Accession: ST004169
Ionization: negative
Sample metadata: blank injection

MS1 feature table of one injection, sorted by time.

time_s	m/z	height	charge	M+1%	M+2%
44	276.015	1.1e5	-	-	-
44	139.050	8.6e4	-	-	-
47	248.031	1.2e5	-	-	-
47	227.031	1.2e5	-	-	-
47	182.011	1.0e5	-	-	-
47	177.040	8.8e4	-	-	-
49	138.942	1.4e5	-	-	-
49	159.101	1.3e5	-	-	-
49	250.036	8.7e4	-	-	-
51	149.009	1.5e5	-	-	-
51	189.023	1.4e5	-	-	-
51	143.008	1.3e5	-	-	-
51	233.040	9.7e4	-	-	-
51	208.044	8.3e4	-	-	-
51	274.047	7.1e4	-	-	-
53	187.512	1.4e5	-	-	-
53	160.060	1.4e5	-	-	-
53	116.985	1.0e5	-	-	-
54	291.026	1.4e5	-	-	-
54	112.050	1.1e5	-	-	-
54	80.010	1.1e5	-	-	-
54	393.058	1.1e5	-	-	-
54	297.152	1.0e5	-	-	-
54	237.015	9.3e4	-	-	-
54	188.004	9.2e4	-	-	-
54	204.022	8.8e4	-	-	-
54	149.982	8.2e4	-	-	-
56	113.059	1.2e5	-	-	-
56	220.177	8.7e4	-	-	-
56	124.982	8.2e4	-	-	-
58	270.026	1.4e5	-	-	-
58	123.001	1.2e5	-	-	-
58	160.507	1.1e5	-	-	-
58	331.031	1.1e5	-	-	-
58	83.012	7.4e4	-	-	-
60	284.052	1.4e5	-	-	-
60	174.980	1.1e5	-	-	-
60	212.074	8.0e4	-	-	-
62	148.009	1.5e5	-	-	-
62	327.037	1.4e5	-	-	-
62	170.081	1.2e5	-	-	-
62	149.976	1.1e5	-	-	-
64	204.018	1.5e5	-	-	-
64	251.050	1.3e5	-	-	-
64	172.014	1.1e5	-	-	-
64	155.045	7.5e4	-	-	-
66	239.139	1.5e5	-	-	-
66	90.026	1.5e5	-	-	-
66	235.009	1.1e5	-	-	-
68	173.993	1.5e5	-	-	-
68	256.036	1.4e5	-	-	-
68	253.216	1.3e5	-	-	-
70	255.026	1.6e5	-	-	-
70	249.999	1.4e5	-	-	-
70	210.025	1.1e5	-	-	-
70	103.997	1.0e5	-	-	-
70	316.021	9.6e4	-	-	-
70	126.054	8.4e4	-	-	-
70	332.016	8.3e4	-	-	-
72	95.024	1.2e5	-	-	-
72	285.269	9.9e4	-	-	-
74	177.040	1.3e5	-	-	-
74	295.020	1.0e5	-	-	-
76	324.984	1.3e5	-	-	-
76	210.079	1.2e5	-	-	-
76	192.003	1.1e5	-	-	-
76	350.053	9.5e4	-	-	-
76	152.011	9.3e4	-	-	-
78	211.024	1.2e5	-	-	-
78	125.036	1.1e5	-	-	-
78	139.050	9.7e4	-	-	-
80	393.058	1.4e5	-	-	-
80	218.023	1.2e5	-	-	-
80	142.014	1.2e5	-	-	-
80	276.015	1.1e5	-	-	-
80	302.015	9.4e4	-	-	-
80	199.036	9.0e4	-	-	-
80	166.024	8.8e4	-	-	-
82	82.028	1.6e5	-	-	-
82	208.011	1.5e5	-	-	-
82	396.024	1.3e5	-	-	-
82	248.031	1.1e5	-	-	-
82	162.996	1.1e5	-	-	-
82	149.509	9.3e4	-	-	-
84	211.036	1.3e5	-	-	-
84	162.006	1.2e5	-	-	-
84	311.042	1.2e5	-	-	-
84	232.046	1.1e5	-	-	-
86	208.038	1.5e5	-	-	-
86	124.002	1.2e5	-	-	-
86	211.008	1.1e5	-	-	-
86	258.005	1.0e5	-	-	-
86	112.050	8.8e4	-	-	-
88	351.027	1.5e5	-	-	-
88	146.017	1.4e5	-	-	-
88	296.031	1.4e5	-	-	-
88	368.035	1.4e5	-	-	-
88	278.042	1.2e5	-	-	-
88	337.021	1.1e5	-	-	-
90	153.029	1.3e5	-	-	-
92	232.026	9.0e4	-	-	-
94	235.120	1.3e5	-	-	-
94	128.070	1.2e5	-	-	-
94	275.031	1.2e5	-	-	-
96	119.033	1.4e5	-	-	-
96	330.290	1.3e5	-	-	-
96	114.935	1.3e5	-	-	-
96	250.036	1.2e5	-	-	-
96	242.031	1.1e5	-	-	-
96	216.004	9.5e4	-	-	-
96	125.036	9.1e4	-	-	-
98	266.042	1.3e5	-	-	-
98	297.026	1.2e5	-	-	-
98	306.036	1.1e5	-	-	-
98	280.235	1.1e5	-	-	-
98	112.002	1.1e5	-	-	-
98	296.042	1.0e5	-	-	-
98	87.027	7.1e4	-	-	-
100	257.238	1.4e5	-	-	-
100	228.204	1.4e5	-	-	-
100	285.269	1.3e5	-	-	-
100	303.232	9.0e4	-	-	-
102	407.263	1.3e5	-	-	-
102	251.024	1.2e5	-	-	-
102	210.025	1.2e5	-	-	-
102	211.024	1.1e5	-	-	-
102	236.031	1.0e5	-	-	-
104	227.031	1.5e5	-	-	-
104	331.031	1.5e5	-	-	-
106	204.017	1.6e5	-	-	-
106	163.060	1.3e5	-	-	-
106	212.074	8.4e4	-	-	-
108	213.148	1.6e5	-	-	-
108	201.112	1.6e5	-	-	-
108	151.005	1.5e5	-	-	-
110	128.011	1.6e5	-	-	-
110	169.998	1.5e5	-	-	-
110	187.133	1.4e5	-	-	-
110	199.133	1.3e5	-	-	-
110	337.021	1.3e5	-	-	-
110	174.980	1.2e5	-	-	-
110	170.081	9.0e4	-	-	-
110	294.178	8.2e4	-	-	-
110	142.014	7.5e4	-	-	-
112	155.070	1.6e5	-	-	-
112	278.042	1.5e5	-	-	-
112	253.216	1.4e5	-	-	-
112	112.986	9.5e4	-	-	-
114	254.248	1.3e5	-	-	-
116	220.036	1.5e5	-	-	-
116	270.026	1.5e5	-	-	-
116	134.034	1.5e5	-	-	-
116	123.055	1.4e5	-	-	-
116	139.013	1.3e5	-	-	-
116	157.963	1.3e5	-	-	-
116	90.008	1.2e5	-	-	-
116	112.050	1.1e5	-	-	-
116	166.024	1.1e5	-	-	-
116	95.024	9.5e4	-	-	-
116	250.000	8.2e4	-	-	-
118	140.070	1.6e5	-	-	-
118	178.024	1.3e5	-	-	-
118	162.996	1.2e5	-	-	-
118	280.235	1.1e5	-	-	-
118	393.058	1.1e5	-	-	-
118	153.029	1.0e5	-	-	-
118	183.101	1.0e5	-	-	-
118	210.079	1.0e5	-	-	-
120	172.014	1.3e5	-	-	-
122	80.010	1.5e5	-	-	-
122	126.054	1.5e5	-	-	-
122	396.023	1.1e5	-	-	-
122	162.029	7.6e4	-	-	-
124	296.258	1.6e5	-	-	-
124	377.140	1.4e5	-	-	-
124	113.059	1.3e5	-	-	-
124	216.999	1.3e5	-	-	-
124	148.009	1.2e5	-	-	-
124	189.023	1.1e5	-	-	-
124	149.943	7.4e4	-	-	-
126	127.038	1.3e5	-	-	-
126	173.993	1.2e5	-	-	-
126	79.955	9.5e4	-	-	-
126	116.024	7.8e4	-	-	-
128	234.025	6.3e4	-	-	-
130	289.010	1.4e5	-	-	-
130	275.031	1.1e5	-	-	-
130	210.041	8.5e4	-	-	-
131	297.026	1.2e5	-	-	-
133	119.034	1.3e5	-	-	-
133	137.509	1.2e5	-	-	-
133	93.000	1.1e5	-	-	-
133	233.040	1.1e5	-	-	-
133	205.007	1.1e5	-	-	-
133	83.012	9.8e4	-	-	-
133	184.060	9.1e4	-	-	-
133	181.010	8.8e4	-	-	-
133	149.983	8.5e4	-	-	-
133	303.232	8.2e4	-	-	-
135	101.006	1.2e5	-	-	-
